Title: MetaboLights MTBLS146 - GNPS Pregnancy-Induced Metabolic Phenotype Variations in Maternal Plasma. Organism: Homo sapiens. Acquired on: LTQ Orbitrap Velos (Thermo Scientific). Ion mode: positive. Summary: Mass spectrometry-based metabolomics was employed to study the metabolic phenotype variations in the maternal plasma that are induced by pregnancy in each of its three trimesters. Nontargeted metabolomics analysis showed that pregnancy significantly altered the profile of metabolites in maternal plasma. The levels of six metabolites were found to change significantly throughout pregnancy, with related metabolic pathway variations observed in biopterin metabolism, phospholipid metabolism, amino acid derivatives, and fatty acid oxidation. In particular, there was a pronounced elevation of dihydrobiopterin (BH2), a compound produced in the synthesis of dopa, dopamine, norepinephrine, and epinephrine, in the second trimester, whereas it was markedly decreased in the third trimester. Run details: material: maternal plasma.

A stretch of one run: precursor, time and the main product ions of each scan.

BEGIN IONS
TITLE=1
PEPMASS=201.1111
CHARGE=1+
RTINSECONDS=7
111.0647 31
129.0494 100
147.0744 6
169.0210 12
173.0080 4
183.1022 92
END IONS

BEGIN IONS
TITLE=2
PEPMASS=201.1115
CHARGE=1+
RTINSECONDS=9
101.0934 5
111.0875 28
129.0644 100
147.0790 8
155.0424 3
168.9827 16
172.9822 4
183.1246 99
END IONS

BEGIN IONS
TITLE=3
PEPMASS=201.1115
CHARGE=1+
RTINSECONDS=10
111.0926 31
129.0554 100
147.0418 8
154.9922 3
169.0356 16
173.0776 5
183.0519 99
END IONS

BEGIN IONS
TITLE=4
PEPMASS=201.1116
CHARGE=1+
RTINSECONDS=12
101.1171 4
111.1086 34
129.1008 100
147.1245 9
155.0615 3
157.0426 3
169.0325 18
173.0793 5
183.1273 100
END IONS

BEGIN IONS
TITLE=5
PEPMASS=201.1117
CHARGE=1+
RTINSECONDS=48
111.1055 31
129.1029 99
147.0951 7
155.0163 3
169.0231 15
173.0685 4
183.1003 100
END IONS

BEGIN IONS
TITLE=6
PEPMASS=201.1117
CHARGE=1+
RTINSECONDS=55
101.0949 4
111.0991 30
129.1034 99
147.0652 7
169.0083 15
173.0162 3
183.0842 100
END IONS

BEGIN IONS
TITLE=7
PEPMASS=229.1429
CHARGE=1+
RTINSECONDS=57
111.1359 7
129.1035 32
141.1270 4
147.0815 37
193.1562 12
211.1922 100
END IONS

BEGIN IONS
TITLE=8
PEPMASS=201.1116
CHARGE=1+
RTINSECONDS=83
101.1047 4
111.0920 28
129.0838 93
147.0875 7
169.0196 13
183.0971 100
END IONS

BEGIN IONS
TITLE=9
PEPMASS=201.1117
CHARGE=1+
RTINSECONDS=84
101.0982 4
111.1126 32
129.0729 98
147.1350 7
169.0316 16
173.1253 3
183.1014 100
END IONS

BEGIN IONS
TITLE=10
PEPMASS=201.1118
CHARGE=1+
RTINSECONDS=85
111.1275 31
129.1139 98
147.0953 8
155.0354 5
168.9994 13
183.0916 100
END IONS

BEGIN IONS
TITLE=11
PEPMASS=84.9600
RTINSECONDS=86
54.9022 8
57.0424 100
71.0700 11
END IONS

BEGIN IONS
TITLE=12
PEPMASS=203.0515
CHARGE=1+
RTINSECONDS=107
83.0070 12
113.0719 5
143.0518 100
158.1566 4
159.1472 6
185.0354 16
END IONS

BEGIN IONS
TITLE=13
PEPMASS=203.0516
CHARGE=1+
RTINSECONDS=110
113.1411 12
129.1342 4
142.9960 100
185.1359 16
END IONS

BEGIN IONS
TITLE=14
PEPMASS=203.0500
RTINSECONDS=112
113.0398 4
138.0290 11
143.0697 100
157.1869 5
175.0638 7
185.0503 54
END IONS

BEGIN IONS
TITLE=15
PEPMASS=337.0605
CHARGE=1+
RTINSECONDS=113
132.0047 8
138.0750 6
146.0646 5
160.0759 4
175.0715 24
178.0366 4
203.0721 100
204.0054 74
217.0605 67
221.0758 12
233.0615 20
235.0881 4
247.1051 96
275.0835 7
277.0887 3
279.1348 63
291.1040 17
293.1123 11
END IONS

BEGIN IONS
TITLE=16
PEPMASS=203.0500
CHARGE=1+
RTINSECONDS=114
82.9690 21
113.0940 9
114.0943 4
143.0267 100
159.0316 4
160.1499 4
175.1249 7
185.0893 56
END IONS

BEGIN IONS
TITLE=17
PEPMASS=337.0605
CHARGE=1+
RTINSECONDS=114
132.0594 7
138.1129 7
146.1470 4
175.0916 21
178.0545 4
203.1098 100
204.0478 73
217.0996 67
221.1237 13
233.1165 20
235.1646 3
247.1291 92
275.1356 7
279.1145 60
291.1188 17
293.1599 13
END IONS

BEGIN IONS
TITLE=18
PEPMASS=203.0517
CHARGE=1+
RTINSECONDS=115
83.0430 11
91.9107 14
113.0648 8
133.1521 23
143.0294 93
158.0774 100
159.8741 8
175.1204 12
185.1173 79
193.0394 5
196.0368 17
END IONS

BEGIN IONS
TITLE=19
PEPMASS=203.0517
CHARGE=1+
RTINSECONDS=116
70.1007 11
116.1020 89
116.9953 4
143.1110 16
158.1540 100
172.1453 83
175.0509 5
185.0872 18
186.1960 4
END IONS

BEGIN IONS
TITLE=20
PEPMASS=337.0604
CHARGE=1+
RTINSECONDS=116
132.0597 8
138.0954 8
146.0329 5
175.0832 22
178.0406 4
203.0952 100
204.0268 72
217.0593 67
221.0855 12
233.1099 21
235.1005 4
247.1049 90
275.1268 6
279.1481 61
291.1195 17
293.1648 10
END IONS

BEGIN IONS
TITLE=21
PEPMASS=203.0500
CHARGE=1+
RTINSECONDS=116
113.1084 5
115.1019 41
116.1037 63
132.1514 7
133.1224 39
143.0801 17
158.1352 84
172.1377 100
185.0688 13
186.0972 4
END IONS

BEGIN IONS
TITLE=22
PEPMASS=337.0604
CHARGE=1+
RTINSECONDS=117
132.0323 7
138.0491 7
146.0623 5
160.0835 3
175.0918 23
178.1136 4
203.0758 100
204.0208 68
213.0509 3
217.0766 61
221.0877 11
233.0699 18
235.0947 3
247.0731 94
275.1151 6
279.0977 61
291.0925 14
293.0961 11
END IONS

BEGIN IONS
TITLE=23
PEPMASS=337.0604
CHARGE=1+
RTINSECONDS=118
132.0533 8
138.0952 7
146.0337 5
160.0494 3
175.0653 23
178.0226 3
203.1178 100
204.0390 73
217.0887 65
221.1090 12
233.1175 21
235.0767 4
247.1297 94
275.1314 7
279.1212 64
291.1361 14
293.1516 12
END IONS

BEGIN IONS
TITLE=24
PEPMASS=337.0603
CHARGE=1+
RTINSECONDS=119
132.0323 8
138.0951 8
146.0204 4
160.0576 3
175.1048 22
178.0396 4
203.0929 100
204.0237 71
217.0818 60
221.0980 13
233.1115 20
235.1094 3
247.1259 88
275.1034 7
279.1319 59
291.1553 14
293.1352 9
END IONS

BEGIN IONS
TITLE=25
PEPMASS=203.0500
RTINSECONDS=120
72.0694 4
83.0853 6
100.1399 19
113.1121 8
115.1543 18
116.0650 26
133.1191 14
143.0410 79
144.0896 4
159.0806 5
172.1742 100
175.0875 11
185.0927 26
186.1652 5
END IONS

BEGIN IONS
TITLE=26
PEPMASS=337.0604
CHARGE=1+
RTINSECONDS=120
132.0129 9
138.0877 7
146.0427 4
160.1291 3
175.0553 24
178.0540 4
203.0876 100
204.0162 73
205.0360 4
217.0533 63
221.0657 13
233.0801 19
247.1057 91
248.0959 5
275.1401 7
279.1269 60
291.1070 16
293.1252 12
319.1747 3
END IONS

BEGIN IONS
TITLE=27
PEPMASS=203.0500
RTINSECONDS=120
86.1056 3
100.1120 19
113.1367 11
116.0892 48
125.1566 4
132.1601 11
133.1790 34
137.0923 11
143.0734 81
158.1365 73
158.9961 3
172.1127 100
174.9989 6
185.1658 49
186.1324 5
END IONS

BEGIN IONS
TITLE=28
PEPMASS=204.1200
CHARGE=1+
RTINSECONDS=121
60.1095 12
85.0820 100
144.1084 7
145.0654 83
END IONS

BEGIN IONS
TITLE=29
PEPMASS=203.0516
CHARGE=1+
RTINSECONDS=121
81.0387 5
83.0314 5
125.1327 19
130.1311 14
133.1393 34
143.0654 100
146.1178 6
150.1377 3
155.1155 3
157.0348 7
158.1817 78
159.0390 15
171.1651 18
172.1787 70
175.1654 7
185.0171 59
186.0859 7
END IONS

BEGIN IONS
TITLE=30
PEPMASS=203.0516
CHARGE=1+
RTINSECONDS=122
69.9910 9
83.0804 9
113.1093 12
116.0615 33
128.0244 4
133.1358 26
143.0818 94
156.9611 5
158.1345 45
158.9205 5
160.9810 4
167.1415 4
172.1741 100
175.0253 11
185.0994 37
186.0382 8
END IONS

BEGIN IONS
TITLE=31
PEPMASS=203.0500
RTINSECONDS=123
113.1309 13
116.1194 42
143.1357 100
158.1816 54
172.1953 19
175.0796 7
185.0953 44
END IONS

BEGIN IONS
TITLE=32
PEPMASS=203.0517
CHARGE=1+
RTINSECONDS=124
83.1161 7
113.1555 5
116.1187 54
129.1278 9
143.0755 100
145.0775 4
157.1100 4
158.1613 67
159.1030 7
160.1975 5
161.0453 5
175.1720 23
185.1487 73
END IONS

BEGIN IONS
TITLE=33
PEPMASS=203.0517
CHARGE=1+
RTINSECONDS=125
83.0988 15
100.0524 13
116.1447 35
143.0709 83
158.1783 47
159.0774 7
160.1842 6
172.1797 100
185.0344 46
END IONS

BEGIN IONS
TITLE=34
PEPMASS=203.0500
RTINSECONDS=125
71.0901 4
100.0469 8
121.0393 6
125.1411 8
133.0580 56
143.0085 100
158.2084 55
159.0827 10
172.2013 73
173.1994 5
185.1959 58
END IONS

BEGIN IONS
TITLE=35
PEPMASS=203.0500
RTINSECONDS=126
82.9702 6
100.0563 23
113.0414 18
116.1028 53
121.0539 10
129.9534 3
133.1367 34
143.0965 86
146.0922 5
150.1431 3
157.1227 8
158.1259 53
160.1283 15
172.2131 100
174.9438 3
185.1438 72
185.9962 5
END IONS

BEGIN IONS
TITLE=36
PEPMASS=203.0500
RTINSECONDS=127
83.0920 16
84.0577 4
115.1152 20
125.1405 17
128.0975 3
130.1555 4
132.1693 4
143.0304 100
144.1686 7
158.1553 58
160.0343 3
167.0768 7
171.0956 12
172.1530 88
175.1645 4
185.1031 76
186.1703 11
188.1649 16
END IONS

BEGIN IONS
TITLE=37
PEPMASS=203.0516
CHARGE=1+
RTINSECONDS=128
70.0858 3
83.0547 4
88.1225 23
116.1238 29
130.0994 5
132.1486 8
143.1063 92
158.1454 52
158.9563 9
160.1572 3
172.2187 100
175.0378 42
185.1511 79
186.2386 8
END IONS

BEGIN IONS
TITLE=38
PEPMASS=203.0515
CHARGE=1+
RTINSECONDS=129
116.1546 67
125.0698 8
129.1273 10
132.0730 3
133.1248 6
143.1283 56
146.1144 5
158.0654 47
172.1772 85
175.0490 19
185.1019 100
186.1596 19
188.1259 8
END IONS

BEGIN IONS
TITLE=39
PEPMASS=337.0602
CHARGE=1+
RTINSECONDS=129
132.0175 8
138.0735 7
146.0261 5
160.0547 3
175.0593 25
178.0049 5
203.0541 100
204.0010 71
217.0568 64
221.0768 13
233.0599 18
247.1034 95
275.0859 6
279.1053 59
291.0999 14
293.0655 11
END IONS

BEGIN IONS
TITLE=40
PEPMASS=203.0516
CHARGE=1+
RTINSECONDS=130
83.0195 7
94.0560 6
113.1495 8
116.1361 71
118.0960 9
125.1188 6
126.1259 11
134.1000 7
143.0707 100
158.1623 89
159.1216 9
160.0381 7
160.8795 7
171.0850 6
172.0757 60
175.0368 28
185.0700 88
END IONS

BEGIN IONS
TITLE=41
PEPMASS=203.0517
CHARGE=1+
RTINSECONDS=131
83.0766 11
115.1198 10
126.1193 9
130.1236 10
143.0741 100
146.0841 10
150.1547 6
158.2014 46
160.1138 16
172.1580 92
175.1159 27
185.0842 96
END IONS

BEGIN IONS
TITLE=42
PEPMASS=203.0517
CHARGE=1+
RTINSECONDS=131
82.9242 6
86.1140 4
88.0843 38
110.8612 7
113.0542 5
114.1475 8
115.1463 16
118.1542 3
130.0467 12
132.0261 7
142.9853 100
158.0606 87
160.1362 23
168.1689 3
172.0881 85
175.0540 46
185.1236 50
END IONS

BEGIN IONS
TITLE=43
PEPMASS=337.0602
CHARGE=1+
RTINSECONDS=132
132.0293 8
138.0961 7
146.0461 4
160.0695 3
175.0705 21
178.0263 4
203.1231 100
204.0140 67
213.0598 3
217.0923 62
221.0984 12
233.0933 19
235.1060 3
247.1252 87
275.1093 6
279.1118 61
291.1102 11
293.1293 12
END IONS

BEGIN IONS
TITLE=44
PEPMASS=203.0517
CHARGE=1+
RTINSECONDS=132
101.0981 4
116.1389 58
118.1458 7
130.0745 3
132.0853 3
133.1685 33
143.1161 100
150.0614 6
157.0290 8
158.1318 48
159.1407 11
160.0558 12
175.0932 13
180.0474 7
185.0890 96
186.1218 7
END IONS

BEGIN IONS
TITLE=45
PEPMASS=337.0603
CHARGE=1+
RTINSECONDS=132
132.0274 8
138.0962 7
146.0586 5
160.0885 3
175.0688 22
178.0617 3
203.0996 100
204.0276 69
217.0937 64
221.1072 11
233.1024 20
247.1149 90
275.1317 7
279.1354 61
291.1077 10
293.2610 11
END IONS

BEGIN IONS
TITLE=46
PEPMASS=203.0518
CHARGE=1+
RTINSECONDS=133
69.9844 8
112.0804 7
116.1365 40
118.0822 8
126.1684 23
131.0745 4
133.0923 22
143.1112 71
145.1929 6
157.0162 7
158.1019 100
158.9602 18
160.1764 9
164.8697 4
172.1667 96
175.1098 20
185.0522 84
186.1708 8
END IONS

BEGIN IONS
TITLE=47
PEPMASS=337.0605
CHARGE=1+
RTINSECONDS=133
132.0729 8
138.0970 7
146.1411 5
160.0907 4
175.0927 24
178.0415 3
203.1248 100
204.0358 69
217.1249 65
221.1017 11
233.0831 18
235.1230 3
247.1214 87
275.1390 6
279.1292 59
291.0992 10
293.1647 12
END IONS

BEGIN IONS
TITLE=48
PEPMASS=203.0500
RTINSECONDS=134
83.0581 3
88.0708 35
126.0433 7
143.1053 39
145.1793 4
157.0543 4
158.1256 52
159.1015 18
160.1429 11
161.1589 4
167.1580 7
172.1096 89
175.1431 29
185.1309 100
188.1431 3
END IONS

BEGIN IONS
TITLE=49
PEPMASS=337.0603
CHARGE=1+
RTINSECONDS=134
132.0465 7
138.1184 7
146.0527 5
160.0671 3
175.0738 24
178.0422 5
203.1125 100
204.0361 75
217.0862 61
221.0769 10
233.0941 20
235.1044 3
247.1296 94
275.1552 6
279.1108 61
291.0946 10
293.1602 13
END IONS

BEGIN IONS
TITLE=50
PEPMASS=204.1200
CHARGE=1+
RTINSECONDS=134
60.0780 14
85.0545 100
144.1439 7
145.0732 88
END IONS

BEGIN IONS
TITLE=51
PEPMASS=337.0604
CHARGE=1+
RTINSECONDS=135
132.0413 8
138.0623 8
146.0281 5
175.0909 22
178.0346 4
203.0787 100
204.0174 72
217.0684 65
221.0444 10
233.0643 20
235.1053 3
247.1030 90
275.1315 7
279.1300 59
291.0871 10
293.1259 12
END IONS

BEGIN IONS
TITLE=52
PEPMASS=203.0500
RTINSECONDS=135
107.1037 3
116.1467 78
119.0627 3
125.1468 47
130.0872 7
132.1186 5
133.1297 49
143.1280 68
146.0298 11
150.1195 18
156.9916 20
158.1599 83
159.1475 14
160.0516 8
161.1434 7
172.1482 100
175.1562 19
185.1430 78
186.1166 14
188.0787 5
END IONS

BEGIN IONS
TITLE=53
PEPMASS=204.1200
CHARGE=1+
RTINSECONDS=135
60.1031 15
85.0828 100
144.1318 6
145.0690 89
END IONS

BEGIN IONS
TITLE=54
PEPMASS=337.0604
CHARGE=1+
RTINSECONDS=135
132.0337 8
138.0562 7
146.0572 5
160.0671 3
175.0768 23
178.0895 5
203.0952 100
204.0218 71
217.0841 65
221.0840 12
233.0686 19
235.1086 3
247.1031 91
275.0910 6
279.1527 61
291.0763 9
293.1348 11
END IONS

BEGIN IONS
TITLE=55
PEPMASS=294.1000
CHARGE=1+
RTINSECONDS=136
132.1046 17
133.0680 8
160.0496 100
161.0498 59
247.1197 7
248.2056 9
END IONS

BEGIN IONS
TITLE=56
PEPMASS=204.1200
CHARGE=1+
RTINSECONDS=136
60.0801 14
85.0365 100
144.0949 6
145.0530 86
END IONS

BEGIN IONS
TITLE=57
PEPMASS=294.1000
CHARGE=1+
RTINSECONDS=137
132.0735 16
133.0702 10
160.0569 100
161.0225 78
247.1173 7
248.1301 12
END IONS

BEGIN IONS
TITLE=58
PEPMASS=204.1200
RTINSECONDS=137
60.1006 14
85.0496 100
144.1643 6
145.0325 86
END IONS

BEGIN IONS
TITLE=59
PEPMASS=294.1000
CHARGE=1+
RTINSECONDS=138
132.0994 18
133.0887 10
160.0369 100
161.0526 79
247.1049 6
248.1197 11
END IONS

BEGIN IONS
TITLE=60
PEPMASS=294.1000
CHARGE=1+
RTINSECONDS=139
132.1113 18
133.1123 9
160.1067 100
161.0829 70
247.1342 7
248.1595 11
END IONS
